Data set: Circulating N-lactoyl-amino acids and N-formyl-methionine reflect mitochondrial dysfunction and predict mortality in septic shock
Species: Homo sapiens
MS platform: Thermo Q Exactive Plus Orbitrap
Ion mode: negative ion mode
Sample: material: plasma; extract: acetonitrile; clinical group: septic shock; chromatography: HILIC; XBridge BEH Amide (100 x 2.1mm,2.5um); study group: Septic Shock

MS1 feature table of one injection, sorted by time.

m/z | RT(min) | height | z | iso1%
521.422 | 1.53 | 7.2e4 | - | -
257.212 | 1.53 | 6.2e4 | - | -
285.207 | 1.53 | 4.8e4 | - | -
162.056 | 1.55 | 4.6e5 | - | -
90.734 | 1.55 | 4.1e5 | - | -
280.612 | 1.55 | 4.0e5 | 2 | 34
284.223 | 1.55 | 3.6e5 | - | -
726.545 | 1.55 | 3.1e5 | - | -
425.255 | 1.55 | 3.0e5 | - | -
429.301 | 1.55 | 2.8e5 | - | -
827.594 | 1.55 | 2.5e5 | 1 | 60
180.103 | 1.55 | 2.3e5 | - | -
171.012 | 1.55 | 2.1e5 | - | -
146.926 | 1.55 | 1.7e5 | - | -
517.390 | 1.55 | 1.6e5 | 1 | 41
225.124 | 1.55 | 1.5e5 | - | -
658.395 | 1.55 | 1.3e5 | - | -
591.391 | 1.55 | 1.2e5 | - | -
239.033 | 1.55 | 1.2e5 | - | -
285.124 | 1.55 | 9.4e4 | - | -
90.958 | 1.55 | 8.7e4 | - | -
90.732 | 1.55 | 8.3e4 | - | -
804.576 | 1.55 | 8.1e4 | - | -
463.343 | 1.55 | 8.0e4 | - | -
803.562 | 1.55 | 6.4e4 | - | -
207.103 | 1.55 | 4.3e4 | - | -
215.165 | 1.57 | 5.5e5 | - | -
125.900 | 1.57 | 3.7e5 | - | -
445.190 | 1.57 | 3.2e5 | 1 | 25
247.073 | 1.57 | 2.4e5 | - | -
135.056 | 1.57 | 2.3e5 | - | -
108.022 | 1.57 | 2.3e5 | - | -
141.067 | 1.57 | 1.2e5 | - | -
201.113 | 1.57 | 1.1e5 | - | -
467.375 | 1.57 | 1.0e5 | - | -
489.359 | 1.57 | 1.0e5 | - | -
539.432 | 1.57 | 8.8e4 | - | -
211.025 | 1.57 | 5.8e4 | - | -
213.150 | 1.59 | 8.2e5 | 1 | 10
115.076 | 1.59 | 6.2e5 | 1 | 6
455.248 | 1.59 | 6.1e5 | - | -
84.951 | 1.59 | 5.5e5 | - | -
156.067 | 1.59 | 5.4e5 | - | -
121.102 | 1.59 | 5.4e5 | - | -
155.108 | 1.59 | 4.9e5 | - | -
659.403 | 1.59 | 3.6e5 | 2 | 77
120.045 | 1.59 | 3.6e5 | - | -
537.416 | 1.59 | 3.3e5 | 1 | 33
92.051 | 1.59 | 2.9e5 | - | -
278.606 | 1.59 | 2.8e5 | - | -
327.218 | 1.59 | 2.8e5 | - | -
199.098 | 1.59 | 2.8e5 | - | -
286.622 | 1.59 | 2.3e5 | - | -
315.254 | 1.59 | 1.9e5 | - | -
159.066 | 1.59 | 1.7e5 | - | -
152.011 | 1.59 | 1.5e5 | - | -
509.384 | 1.59 | 1.4e5 | - | -
232.119 | 1.59 | 1.4e5 | - | -
790.564 | 1.59 | 1.3e5 | - | -
387.185 | 1.59 | 1.3e5 | - | -
313.239 | 1.59 | 1.3e5 | - | -
247.155 | 1.59 | 9.7e4 | - | -
461.328 | 1.59 | 8.9e4 | - | -
535.401 | 1.59 | 8.6e4 | - | -
437.327 | 1.59 | 8.3e4 | - | -
220.976 | 1.59 | 7.4e4 | - | -
533.385 | 1.59 | 7.2e4 | - | -
507.369 | 1.59 | 7.1e4 | - | -
439.343 | 1.59 | 6.8e4 | - | -
123.045 | 1.59 | 6.2e4 | - | -
108.046 | 1.59 | 6.0e4 | - | -
792.575 | 1.59 | 5.2e4 | - | -
163.040 | 1.61 | 8.8e5 | - | -
266.606 | 1.61 | 7.5e5 | 2 | 19
496.274 | 1.61 | 6.5e5 | 1 | 28
98.025 | 1.61 | 6.3e5 | - | -
155.071 | 1.61 | 5.6e5 | 1 | 11
759.566 | 1.61 | 5.1e5 | 1 | 47
202.051 | 1.61 | 5.1e5 | - | -
562.251 | 1.61 | 5.0e5 | 1 | 30
221.082 | 1.61 | 4.4e5 | - | -
208.976 | 1.61 | 4.4e5 | - | -
224.971 | 1.61 | 4.0e5 | - | -
163.076 | 1.61 | 3.9e5 | - | -
183.103 | 1.61 | 3.9e5 | - | -
247.083 | 1.61 | 3.8e5 | - | -
188.951 | 1.61 | 3.2e5 | - | -
211.134 | 1.61 | 3.1e5 | - | -
253.145 | 1.61 | 3.0e5 | - | -
861.550 | 1.61 | 2.8e5 | - | -
173.118 | 1.61 | 2.7e5 | - | -
128.035 | 1.61 | 2.4e5 | - | -
528.149 | 1.61 | 2.3e5 | - | -
485.106 | 1.61 | 2.3e5 | - | -
190.949 | 1.61 | 2.1e5 | - | -
209.118 | 1.61 | 2.1e5 | - | -
427.216 | 1.61 | 2.0e5 | - | -
233.067 | 1.61 | 1.6e5 | - | -
411.203 | 1.61 | 1.6e5 | - | -
201.150 | 1.61 | 1.6e5 | - | -
199.134 | 1.61 | 1.1e5 | - | -
497.349 | 1.61 | 1.1e5 | - | -
181.087 | 1.61 | 1.1e5 | - | -
311.223 | 1.61 | 1.0e5 | - | -
430.296 | 1.61 | 8.9e4 | - | -
255.080 | 1.61 | 7.7e4 | - | -
154.051 | 1.61 | 7.1e4 | - | -
229.181 | 1.61 | 6.3e4 | - | -
254.072 | 1.61 | 6.0e4 | - | -
487.343 | 1.61 | 5.8e4 | - | -
112.040 | 1.61 | 4.2e4 | - | -
134.895 | 1.63 | 7.5e5 | - | -
761.581 | 1.63 | 3.5e5 | 1 | 44
85.030 | 1.63 | 3.3e5 | - | -
149.024 | 1.63 | 2.6e5 | - | -
136.891 | 1.63 | 2.1e5 | - | -
138.056 | 1.63 | 1.8e5 | - | -
787.597 | 1.63 | 1.2e5 | 1 | 46
733.549 | 1.63 | 1.2e5 | - | -
257.071 | 1.63 | 1.1e5 | - | -
261.161 | 1.63 | 1.0e5 | - | -
267.091 | 1.63 | 8.0e4 | - | -
134.061 | 1.63 | 5.4e4 | - | -
329.234 | 1.63 | 5.1e4 | - | -
159.103 | 1.65 | 7.1e5 | 1 | 9
471.127 | 1.65 | 7.1e5 | 1 | 25
211.059 | 1.65 | 3.7e5 | - | -
125.900 | 1.65 | 2.0e5 | - | -
222.114 | 1.65 | 2.0e5 | - | -
263.129 | 1.65 | 1.9e5 | - | -
439.374 | 1.65 | 1.3e5 | - | -
305.151 | 1.65 | 1.2e5 | - | -
534.123 | 1.65 | 1.0e5 | - | -
886.617 | 1.65 | 1.0e5 | - | -
217.988 | 1.65 | 9.4e4 | - | -
281.101 | 1.65 | 9.3e4 | - | -
143.046 | 1.65 | 9.2e4 | - | -
125.036 | 1.65 | 8.3e4 | - | -
577.374 | 1.65 | 7.9e4 | - | -
259.145 | 1.65 | 7.8e4 | - | -
197.082 | 1.65 | 6.5e4 | - | -
869.675 | 1.65 | 5.8e4 | - | -
85.066 | 1.65 | 5.0e4 | - | -
227.033 | 1.65 | 4.2e4 | - | -
137.036 | 1.65 | 3.5e4 | - | -
177.040 | 1.67 | 5.6e5 | - | -
819.551 | 1.67 | 2.7e5 | 1 | 45
187.097 | 1.67 | 2.0e5 | - | -
457.025 | 1.67 | 1.8e5 | - | -
336.160 | 1.67 | 1.4e5 | - | -
395.007 | 1.67 | 1.1e5 | - | -
303.135 | 1.67 | 1.0e5 | - | -
329.649 | 1.67 | 1.0e5 | - | -
266.086 | 1.67 | 9.9e4 | - | -
221.800 | 1.67 | 8.9e4 | - | -
822.570 | 1.67 | 8.9e4 | - | -
128.072 | 1.67 | 7.9e4 | - | -
178.051 | 1.67 | 7.1e4 | - | -
200.093 | 1.67 | 6.6e4 | - | -
156.012 | 1.67 | 5.6e4 | - | -
214.833 | 1.67 | 5.0e4 | - | -
295.807 | 1.67 | 4.6e4 | - | -
111.009 | 1.67 | 3.5e4 | - | -
381.156 | 1.69 | 6.4e5 | 1 | 22
602.346 | 1.69 | 3.3e5 | 1 | 39
565.362 | 1.69 | 3.2e5 | - | -
127.015 | 1.69 | 2.0e5 | - | -
397.223 | 1.69 | 1.9e5 | - | -
563.347 | 1.69 | 1.8e5 | - | -
113.036 | 1.69 | 1.7e5 | - | -
455.029 | 1.69 | 1.6e5 | - | -
585.352 | 1.69 | 1.6e5 | - | -
487.328 | 1.69 | 1.2e5 | - | -
481.281 | 1.69 | 1.1e5 | - | -
223.798 | 1.69 | 9.2e4 | - | -
444.151 | 1.69 | 7.4e4 | - | -
366.131 | 1.69 | 6.5e4 | - | -
348.177 | 1.69 | 6.0e4 | - | -
219.987 | 1.69 | 4.5e4 | - | -
317.151 | 1.69 | 3.7e4 | - | -
578.346 | 1.71 | 9.9e5 | 1 | 36
514.133 | 1.71 | 1.7e5 | - | -
583.337 | 1.71 | 1.2e5 | - | -
581.321 | 1.71 | 1.2e5 | - | -
568.362 | 1.71 | 1.1e5 | - | -
150.921 | 1.71 | 9.7e4 | - | -
510.253 | 1.71 | 9.4e4 | - | -
289.112 | 1.71 | 6.2e4 | - | -
328.162 | 1.73 | 9.6e5 | 2 | 34
557.320 | 1.73 | 8.9e5 | 1 | 26
114.936 | 1.73 | 7.1e5 | - | -
480.309 | 1.73 | 3.9e5 | 1 | 28
512.250 | 1.73 | 2.4e5 | 1 | 31
524.278 | 1.73 | 1.8e5 | - | -
561.331 | 1.73 | 1.6e5 | 1 | 29
556.326 | 1.73 | 1.5e5 | - | -
624.388 | 1.73 | 1.4e5 | 1 | 30
542.164 | 1.73 | 1.0e5 | - | -
540.331 | 1.73 | 9.7e4 | - | -
167.066 | 1.73 | 8.3e4 | - | -
